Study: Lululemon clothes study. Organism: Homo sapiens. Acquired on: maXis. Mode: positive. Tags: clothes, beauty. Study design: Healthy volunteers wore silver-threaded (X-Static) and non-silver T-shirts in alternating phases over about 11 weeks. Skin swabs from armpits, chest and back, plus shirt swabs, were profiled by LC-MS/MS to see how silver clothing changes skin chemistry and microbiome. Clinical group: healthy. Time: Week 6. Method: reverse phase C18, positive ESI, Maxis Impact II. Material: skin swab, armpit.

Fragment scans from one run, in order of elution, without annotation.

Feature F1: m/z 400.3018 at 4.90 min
Mass = 85.0307 183.1319 189.1143 226.1166 325.8552 327.9255 368.8671 371.1886 398.2861 400.3049
Relative = 32 16 21 27 26 17 19 15 24 100

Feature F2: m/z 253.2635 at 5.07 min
Mass = 223.9213 229.9905 230.9580 234.9494 235.1320 240.9390 253.2628
Relative = 31 29 33 25 25 25 100

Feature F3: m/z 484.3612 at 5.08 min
Mass = 99.0805 107.0891 245.2285 263.0923 282.2626 325.1193 359.8701 368.8679 380.2917 484.3621
Relative = 19 18 25 16 20 16 19 15 17 100

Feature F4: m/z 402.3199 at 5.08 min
Mass = 98.0989 133.0630 135.1478 145.0535 149.0939 157.0391 227.0133 267.1163 374.0341 402.3226
Relative = 25 24 30 30 25 24 28 30 29 100

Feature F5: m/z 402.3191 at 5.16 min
Mass = 103.0354 118.0844 267.0838 299.8863 300.9702 319.1077 334.1512 340.9860 356.8543 402.3206
Relative = 25 28 26 30 29 26 29 26 25 100

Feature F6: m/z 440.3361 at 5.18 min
Mass = 135.1177 171.1170 255.1520 279.8875 339.3049 430.0966 438.1962 438.2668 438.3195 440.3380
Relative = 45 23 23 31 44 25 36 23 40 100

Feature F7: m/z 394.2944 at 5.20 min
Mass = 126.0540 136.0847 249.1028 268.2624 290.2440 291.2607 333.2005 335.2293 335.3039 336.2962
Relative = 33 27 23 79 88 23 47 23 100 31

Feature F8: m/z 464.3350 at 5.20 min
Mass = 85.0309 137.1344 171.1169 183.1133 261.9145 293.9393 436.8546 455.6501 462.3144 464.3364
Relative = 26 23 20 22 25 20 22 25 25 100

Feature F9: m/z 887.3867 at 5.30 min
Mass = 370.2927 393.3030 485.1260 549.7007 619.0320 638.3004 656.8379 821.8505 884.7664 887.3904
Relative = 8 7 7 14 8 8 8 7 8 100

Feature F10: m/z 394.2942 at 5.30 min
Mass = 123.0414 126.0573 207.1659 229.0918 259.9239 304.9116 333.2026 335.3030 378.3763 394.2988
Relative = 25 29 31 30 29 27 27 61 27 100

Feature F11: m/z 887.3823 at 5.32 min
Mass = 202.0383 309.1825 340.9235 411.1345 640.8228 662.4890 705.9067 819.3337 885.5032 887.3890
Relative = 19 20 20 29 22 19 22 20 30 100

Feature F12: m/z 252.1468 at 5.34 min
Mass = 133.0217 174.0935 176.0469 202.0949 203.1164 231.1255 234.9733 248.9301 249.1038 252.1491
Relative = 31 31 33 31 40 48 29 29 77 100

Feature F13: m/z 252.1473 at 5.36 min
Mass = 145.0702 155.0390 174.0917 184.9395 191.0591 203.1078 221.9291 231.1207 234.9523 252.1473
Relative = 18 21 23 17 18 17 23 51 29 100

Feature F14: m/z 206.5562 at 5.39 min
Mass = 105.0330 106.0386 121.0963 160.9906 179.0002 186.0436 194.9124 195.0468 197.0061 204.0503
Relative = 100 29 20 22 19 33 16 29 18 19

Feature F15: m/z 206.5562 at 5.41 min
Mass = 105.0341 106.0361 143.9955 149.0601 160.9908 162.0043 177.0368 179.0027 197.0157 204.0566
Relative = 100 10 10 8 9 12 12 13 14 12

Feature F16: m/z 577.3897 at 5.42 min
Mass = 261.1107 265.1392 313.3886 329.1793 337.1055 338.1021 500.5193 533.7560 534.8148 577.3929
Relative = 8 4 4 4 8 5 4 4 4 100

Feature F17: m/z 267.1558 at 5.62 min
Mass = 95.0361 95.0866 117.9976 225.2131 226.9108 230.1985 230.9152 251.2001 267.1563
Relative = 10 10 10 14 13 9 13 8 100

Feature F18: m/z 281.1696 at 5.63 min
Mass = 96.0327 114.0805 117.0692 155.0809 167.1103 174.0916 185.0340 204.9212 260.9095 281.1690
Relative = 32 20 21 18 21 23 20 26 21 100

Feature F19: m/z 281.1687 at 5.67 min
Mass = 144.0645 165.0984 173.0492 174.0915 203.1094 204.1127 205.1097 229.0745 249.1017 281.1694
Relative = 13 13 16 32 16 16 13 13 26 100

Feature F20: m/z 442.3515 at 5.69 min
Mass = 85.0374 99.0836 115.1146 145.0455 147.1234 173.1541 221.2307 268.2565 423.3332 442.3531
Relative = 7 7 7 6 7 10 7 8 14 100

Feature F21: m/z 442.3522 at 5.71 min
Mass = 85.0213 174.1547 175.1469 245.2247 257.1438 298.1263 379.1349 385.8221 417.9784 442.3522
Relative = 10 10 14 9 9 10 9 11 10 100

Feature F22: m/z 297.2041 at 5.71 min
Mass = 147.0558 164.9832 189.1610 252.8951 255.2377 281.2449 293.1646 294.0928 295.2243 297.2031
Relative = 11 12 14 13 9 12 6 12 13 100

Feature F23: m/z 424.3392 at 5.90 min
Mass = 85.0289 217.0871 285.8758 307.2624 323.1826 346.2050 375.8690 388.1528 410.2579 424.3392
Relative = 10 11 14 16 11 10 14 12 12 100

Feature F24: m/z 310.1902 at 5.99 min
Mass = 154.0758 173.0475 174.0889 185.0477 203.1091 209.0701 231.0894 249.1026 249.8984 310.1891
Relative = 18 31 19 17 22 15 20 30 16 100

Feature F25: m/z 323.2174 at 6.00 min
Mass = 235.0524 246.0756 267.2689 283.2388 306.8438 321.2381 323.2182
Relative = 14 10 9 5 14 12 100

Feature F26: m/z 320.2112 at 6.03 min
Mass = 84.0896 112.0246 191.1850 229.2118 241.9197 248.8010 252.1292 256.9522 263.0792 299.1036
Relative = 46 73 71 78 100 51 66 56 49 100

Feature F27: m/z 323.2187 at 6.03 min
Mass = 206.1291 213.0105 222.9359 249.1467 260.8552 269.1281 286.0950 292.1086 305.1370 323.2212
Relative = 13 11 12 11 19 11 12 10 12 100

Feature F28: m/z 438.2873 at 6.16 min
Mass = 81.0316 117.0929 229.0729 243.1650 243.2936 245.1578 331.2083 332.1862 341.2611 438.2847
Relative = 59 48 52 51 46 48 62 52 64 100

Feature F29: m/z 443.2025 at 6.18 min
Mass = 142.9408 174.1363 230.0809 331.2049 363.2519 383.4630 392.8360 405.2716 409.0610 443.2032
Relative = 12 12 12 17 28 14 12 15 12 100

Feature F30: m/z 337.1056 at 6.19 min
Mass = 237.1148 245.0676 247.1702 270.9836 271.0983 289.1378 322.1990 335.1198
Relative = 81 52 100 87 55 52 97 39

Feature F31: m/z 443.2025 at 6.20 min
Mass = 195.1207 196.1234 265.1602 319.0717 339.1384 361.2614 363.3104 364.3051 373.6910 443.2057
Relative = 14 18 12 13 12 17 22 21 16 100

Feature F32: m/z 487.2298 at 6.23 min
Mass = 115.0719 165.0855 193.0897 195.0595 320.2253 345.1907 353.2103 379.2397 485.1292 487.2297
Relative = 10 9 13 10 9 8 9 9 12 100

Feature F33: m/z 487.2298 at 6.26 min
Mass = 133.0883 142.9386 274.1730 367.2806 371.2621 379.2282 391.1685 405.7572 407.3363 487.2314
Relative = 8 14 8 12 7 7 8 8 20 100

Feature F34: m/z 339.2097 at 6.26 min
Mass = 175.0916 203.1108 229.0703 232.1344 249.1040 289.1855 296.2950 320.1898 337.1053 339.2094
Relative = 11 37 17 25 18 12 25 11 17 100

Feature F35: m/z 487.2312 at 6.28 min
Mass = 240.1493 279.1313 310.9036 337.0838 341.3568 367.2807 407.3353 408.3421 409.3065 487.2339
Relative = 15 14 16 12 14 12 61 18 14 100

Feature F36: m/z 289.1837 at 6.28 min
Mass = 113.0470 179.1811 183.0969 197.1845 203.1093 247.0887 249.1014 260.1671 269.1017 289.1838
Relative = 14 13 17 12 32 18 14 12 13 100

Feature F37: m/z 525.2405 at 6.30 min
Mass = 207.0586 233.0710 243.1641 269.1885 331.2159 375.2440 401.2646 419.2741 445.2820 525.2412
Relative = 15 15 29 14 15 21 14 15 28 100

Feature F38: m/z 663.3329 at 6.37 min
Mass = 220.9394 309.1284 543.3874 544.3954 559.3743 566.1157 619.4028 649.1575 661.4507 663.3344
Relative = 2 2 19 8 2 2 2 2 34 100

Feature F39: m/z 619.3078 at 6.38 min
Mass = 124.9927 177.1117 283.1137 371.2219 499.3593 500.3630 539.4127 540.0074 540.4158 619.3100
Relative = 1 1 2 2 12 5 6 1 3 100

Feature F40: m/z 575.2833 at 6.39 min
Mass = 239.0877 265.1052 384.1850 448.2244 455.3303 456.3414 495.3489 495.3882 496.3994 575.2831
Relative = 12 6 6 6 8 8 6 9 7 100

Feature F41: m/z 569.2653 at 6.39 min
Mass = 225.1447 277.0916 296.1216 313.1976 342.7974 375.2386 446.3003 489.3060 529.0265 569.2711
Relative = 8 10 9 13 11 12 9 36 12 100

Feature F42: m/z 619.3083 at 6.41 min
Mass = 265.1008 314.8348 371.2051 499.3600 500.3600 539.3616 539.4244 540.4153 541.4396 619.3091
Relative = 3 2 2 11 6 5 4 3 3 100

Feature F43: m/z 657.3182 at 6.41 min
Mass = 157.1211 215.1608 233.0698 277.0963 357.2248 561.3946 562.4030 563.4021 577.3611 657.3175
Relative = 16 12 26 12 11 100 18 12 22 96

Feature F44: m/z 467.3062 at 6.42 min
Mass = 135.1176 194.9093 209.1219 229.0211 373.2060 385.2935 386.2946 411.4570 431.2077 467.3099
Relative = 18 19 25 22 19 24 28 26 19 100

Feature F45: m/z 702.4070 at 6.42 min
Mass = 239.0938 251.0799 277.0900 401.2535 533.3307 587.4247 605.4229 606.4257 607.4277 621.3860
Relative = 5 7 5 7 5 9 100 28 8 7

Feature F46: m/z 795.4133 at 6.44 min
Mass = 286.0178 451.2994 543.4007 675.4596 676.4718 693.4755 695.4803 715.5152 716.4219 795.4158
Relative = 3 3 3 13 4 3 7 4 3 100

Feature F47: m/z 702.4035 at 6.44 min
Mass = 189.0406 233.0680 251.0798 277.0970 445.2909 605.4224 606.4265 607.4236 621.3852
Relative = 4 9 13 8 5 100 11 8 7

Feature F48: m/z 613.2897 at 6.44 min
Mass = 137.0133 189.0434 252.0757 259.0861 277.0920 375.1943 401.2596 457.1949 533.3448 613.2928
Relative = 15 15 15 17 16 15 21 22 28 100

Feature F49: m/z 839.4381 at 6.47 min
Mass = 495.3246 570.2798 585.1806 719.4938 737.4956 738.5027 739.5073 759.5430 836.4445 839.4418
Relative = 6 7 6 25 7 20 16 6 6 100

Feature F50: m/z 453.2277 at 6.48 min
Mass = 89.0568 97.1014 402.2558 402.7581 403.2615 427.8607 450.2843 450.7322 451.3033 453.2228
Relative = 61 55 82 48 52 62 57 54 50 100

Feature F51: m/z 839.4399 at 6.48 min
Mass = 235.0648 419.2206 719.4836 720.4886 721.4766 738.5128 739.5148 759.5536 836.8344 839.4413
Relative = 5 5 30 5 6 11 16 6 6 100

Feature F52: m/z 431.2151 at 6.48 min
Mass = 133.0836 247.1422 254.9133 294.2876 361.3183 380.2473 380.7517 395.3348 429.2459 431.2142
Relative = 29 27 27 25 45 65 35 28 25 100

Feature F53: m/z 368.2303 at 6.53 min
Mass = 99.0876 133.0217 191.0585 203.1183 232.1429 249.0997 289.1326 305.1267 347.1659 368.2308
Relative = 12 13 12 24 16 15 19 12 13 100

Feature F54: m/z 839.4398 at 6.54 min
Mass = 248.1263 593.3882 612.7690 675.4531 692.3789 692.6777 738.4913 759.5579 837.5678 839.4412
Relative = 15 14 18 15 14 16 15 17 18 100

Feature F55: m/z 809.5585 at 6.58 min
Mass = 274.1661 343.1914 445.2774 448.2956 516.6947 535.7669 596.1995 730.0131 765.3459 809.5577
Relative = 3 3 3 3 3 4 3 3 3 100

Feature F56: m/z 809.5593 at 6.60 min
Mass = 271.1473 420.9514 481.2109 620.4427 678.9656 683.6127 716.3992 798.0273 805.6156 809.5587
Relative = 3 3 3 3 4 4 3 3 4 100

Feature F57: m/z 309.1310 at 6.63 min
Mass = 135.1106 223.0013 243.8906 264.1624 290.1852 291.1562 309.1313
Relative = 12 12 14 13 15 16 100

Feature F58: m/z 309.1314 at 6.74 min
Mass = 97.0483 163.1566 211.1686 268.3117 269.1115 299.9133 307.2240 307.2554 309.1296
Relative = 4 8 10 8 8 6 9 7 100

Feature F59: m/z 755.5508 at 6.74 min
Mass = 99.0808 115.0734 157.1222 158.1235 173.1139 175.1319 215.1630 233.1779 273.2037 755.5497
Relative = 36 21 100 29 23 26 68 19 26 30

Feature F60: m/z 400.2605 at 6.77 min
Mass = 82.0351 139.0745 163.0195 188.0671 291.2039 296.2986 299.1932 317.1928 398.2708 400.2608
Relative = 18 21 19 18 21 21 18 18 18 100

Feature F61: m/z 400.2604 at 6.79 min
Mass = 99.0776 157.1206 206.1118 215.1768 225.8922 231.0879 241.1304 249.1026 397.7523 400.2601
Relative = 6 8 7 9 8 7 9 8 12 100

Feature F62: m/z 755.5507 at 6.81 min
Mass = 99.0810 157.1223 158.1255 175.1339 215.1634 216.1667 233.1747 273.2058 291.2171 755.5535
Relative = 23 100 11 18 48 10 15 11 8 9

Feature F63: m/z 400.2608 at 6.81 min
Mass = 82.0350 99.0796 232.1396 233.0690 250.1221 262.1433 348.1942 359.8660 398.7473 400.2636
Relative = 14 18 14 19 13 20 15 14 15 100

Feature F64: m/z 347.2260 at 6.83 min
Mass = 173.0467 174.0969 203.1089 204.1154 231.0914 289.1286 305.1578 307.1447 314.7148 347.2274
Relative = 10 13 40 9 11 20 9 32 12 100

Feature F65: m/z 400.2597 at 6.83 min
Mass = 115.0762 224.1179 232.1215 349.3546 381.8464 391.0423 397.7538 398.1908 398.2465 400.2646
Relative = 64 59 47 66 48 43 48 59 45 100

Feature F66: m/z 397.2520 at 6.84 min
Mass = 133.0836 173.0448 232.1306 233.1725 272.8621 287.1199 288.8231 313.1658 347.1842 397.2527
Relative = 23 23 26 21 26 21 20 27 22 100

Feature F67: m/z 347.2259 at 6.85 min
Mass = 174.0838 191.0427 191.0624 202.1287 203.1107 231.0904 247.0826 249.0992 289.1306 347.2274
Relative = 10 5 5 5 9 6 5 10 8 100

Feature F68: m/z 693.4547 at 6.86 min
Mass = 347.2250 347.7299 356.2146 421.7408 435.7564 437.2501 543.8087 619.7491 627.3926 693.4537
Relative = 6 8 6 6 9 7 6 6 8 100

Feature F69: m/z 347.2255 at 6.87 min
Mass = 173.0461 174.0900 203.1113 231.0932 231.1425 232.1295 249.1030 289.1311 318.2080 347.2270
Relative = 5 12 19 8 5 11 8 5 8 100

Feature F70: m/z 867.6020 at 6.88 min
Mass = 189.1529 505.3317 730.8157 735.4962 750.3963 750.4454 808.6512 821.6432 827.6307 867.5983
Relative = 10 9 10 11 9 9 9 9 8 100

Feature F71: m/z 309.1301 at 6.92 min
Mass = 207.8795 264.9881 273.8660 307.0843 307.2239 309.1295
Relative = 18 19 16 11 12 100

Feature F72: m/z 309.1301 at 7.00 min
Mass = 185.0937 207.0993 230.9062 285.1725 285.6838 293.1950 294.9059 306.7808 307.2239 309.1318
Relative = 18 9 15 14 19 16 11 13 13 100

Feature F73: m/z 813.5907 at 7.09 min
Mass = 99.0806 101.0963 117.0931 157.1223 175.1314 215.1633 233.1765 291.2187 769.4705 813.5932
Relative = 49 30 32 100 26 64 42 29 30 33

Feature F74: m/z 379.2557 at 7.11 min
Mass = 191.0637 203.1149 232.1273 308.1321 331.2082 348.2422 348.7143 376.7518 377.2540 377.7490
Relative = 21 23 26 26 21 23 24 58 100 31

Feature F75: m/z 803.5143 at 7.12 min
Mass = 191.0719 233.0627 317.3768 438.8751 694.6433 735.5184 735.6280 736.5275 737.5400 738.5167
Relative = 9 9 9 9 10 100 11 88 21 9

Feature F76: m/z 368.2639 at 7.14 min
Mass = 115.0740 115.1140 116.1120 117.0920 173.1527 175.1337 176.1406 255.1581 262.9176 290.2394
Relative = 28 71 24 100 89 44 34 24 24 24

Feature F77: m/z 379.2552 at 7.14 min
Mass = 116.1167 117.0908 232.1335 250.1283 253.0977 329.2904 347.1783 376.7456 377.2518 379.2554
Relative = 10 12 12 10 10 11 10 41 49 100

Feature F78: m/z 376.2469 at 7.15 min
Mass = 164.0944 203.1145 231.0904 232.1327 247.1910 249.1004 307.1440 347.1786 347.7376 376.2484
Relative = 8 8 12 20 8 14 11 21 10 100

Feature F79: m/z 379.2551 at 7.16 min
Mass = 173.1498 233.1483 255.1584 274.1665 289.1314 347.1672 371.7344 376.7497 377.2538 379.2555
Relative = 17 17 14 15 15 22 15 14 16 100

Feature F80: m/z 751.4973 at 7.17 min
Mass = 307.7518 352.8589 515.2796 534.3444 560.5337 640.8075 704.5210 704.9703 748.5486 751.4977
Relative = 9 11 10 9 12 11 9 9 10 100

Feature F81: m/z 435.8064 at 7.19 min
Mass = 112.9688 127.1507 239.1441 276.1516 281.1513 286.7184 292.8407 329.1814 377.2208 427.7905
Relative = 61 100 59 92 57 62 57 64 64 66

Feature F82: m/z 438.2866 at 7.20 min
Mass = 89.0642 117.0929 133.0880 329.1926 414.2203 429.1339 435.2738 435.3901 436.3039 438.2880
Relative = 16 15 18 12 12 11 12 13 12 100

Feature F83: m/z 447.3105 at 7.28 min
Mass = 81.0308 99.0804 115.0751 117.0911 157.1209 175.1323 215.1623 233.1743 295.1917 353.2308
Relative = 49 66 38 100 85 41 23 35 20 21

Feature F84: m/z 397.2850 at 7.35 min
Mass = 81.0310 115.1123 117.0904 135.1005 173.1540 175.1325 176.1369 231.1984 233.1749 234.1786
Relative = 30 89 100 15 72 49 14 22 54 16

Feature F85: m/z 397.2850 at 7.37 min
Mass = 81.0314 115.1116 117.0915 173.1539 174.1591 175.1330 176.1364 233.1768 349.2573 371.2409
Relative = 17 57 100 85 31 60 15 51 15 12

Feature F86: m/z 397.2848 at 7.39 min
Mass = 81.0320 115.0763 115.1117 117.0911 173.1549 175.1326 231.1908 233.1734 234.1794 291.2162
Relative = 26 25 70 100 72 48 20 39 28 32

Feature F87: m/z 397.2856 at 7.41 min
Mass = 115.1125 117.0921 157.0939 173.1535 174.1585 175.1351 231.1940 233.1718 289.2375 369.2563
Relative = 78 87 22 100 27 38 52 45 20 23

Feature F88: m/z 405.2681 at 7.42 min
Mass = 115.1107 135.1361 173.1518 203.1152 281.1647 289.1346 329.1713 347.1830 391.3463 405.2697
Relative = 24 19 25 33 19 30 18 28 42 100

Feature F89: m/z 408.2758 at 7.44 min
Mass = 101.0999 133.0918 141.1633 173.1341 253.0791 291.1770 391.3451 392.2724 392.3449 408.2779
Relative = 19 16 13 15 14 15 59 16 17 100

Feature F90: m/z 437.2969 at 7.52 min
Mass = 81.0317 115.1115 117.0909 173.1534 174.1586 331.2094 347.2705 434.7930 435.2854 437.2976
Relative = 2 7 3 3 2 3 3 4 3 100

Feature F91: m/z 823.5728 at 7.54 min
Mass = 115.1111 134.0849 173.1534 189.1474 231.1930 434.7842 442.2912 443.2797 444.2741 823.5723
Relative = 16 4 10 5 12 4 7 7 4 100

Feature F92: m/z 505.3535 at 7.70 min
Mass = 81.0315 99.0810 115.0750 117.0918 157.1220 175.1333 215.1648 233.1760 353.2300 429.2813
Relative = 29 39 19 51 100 38 24 34 11 19

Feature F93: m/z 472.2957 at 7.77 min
Mass = 115.1128 173.1521 233.0616 247.0465 249.0642 307.1040 365.1432 367.1428 470.7929 472.2959
Relative = 44 44 30 58 30 28 28 27 32 100

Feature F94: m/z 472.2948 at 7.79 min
Mass = 115.1108 163.0066 207.0137 211.0275 247.0479 249.0620 289.0943 307.1036 367.1384 472.2961
Relative = 52 24 32 22 27 25 29 47 21 100

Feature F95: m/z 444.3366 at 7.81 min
Mass = 99.0809 101.0963 115.0756 115.1121 117.0917 118.0945 173.1540 175.1333 233.1753 291.2156
Relative = 5 5 6 36 100 6 21 61 23 9

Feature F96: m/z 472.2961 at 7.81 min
Mass = 115.1131 191.0297 209.0350 247.0437 249.0452 249.0617 307.1075 357.1963 423.1885 472.2984
Relative = 53 22 20 24 37 30 22 27 34 100

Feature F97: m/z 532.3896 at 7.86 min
Mass = 81.0315 99.0816 115.0762 117.0908 157.1223 175.1320 206.1366 215.1628 233.1750 291.2164
Relative = 20 31 31 46 100 34 14 31 27 14

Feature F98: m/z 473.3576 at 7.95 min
Mass = 99.0793 101.0970 115.0767 115.1122 117.0915 118.0951 173.1538 175.1334 233.1751 291.2155
Relative = 7 6 7 54 100 6 31 58 31 11

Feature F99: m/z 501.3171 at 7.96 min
Mass = 115.1117 173.1516 175.0679 189.0033 191.0208 249.0634 290.1616 319.1750 348.1497 501.3150
Relative = 87 42 24 32 32 36 24 27 26 100

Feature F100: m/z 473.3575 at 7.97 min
Mass = 99.0806 115.0762 115.1124 117.0915 118.0945 173.1541 175.1328 176.1360 233.1752 291.2167
Relative = 5 6 61 100 6 33 46 5 21 10
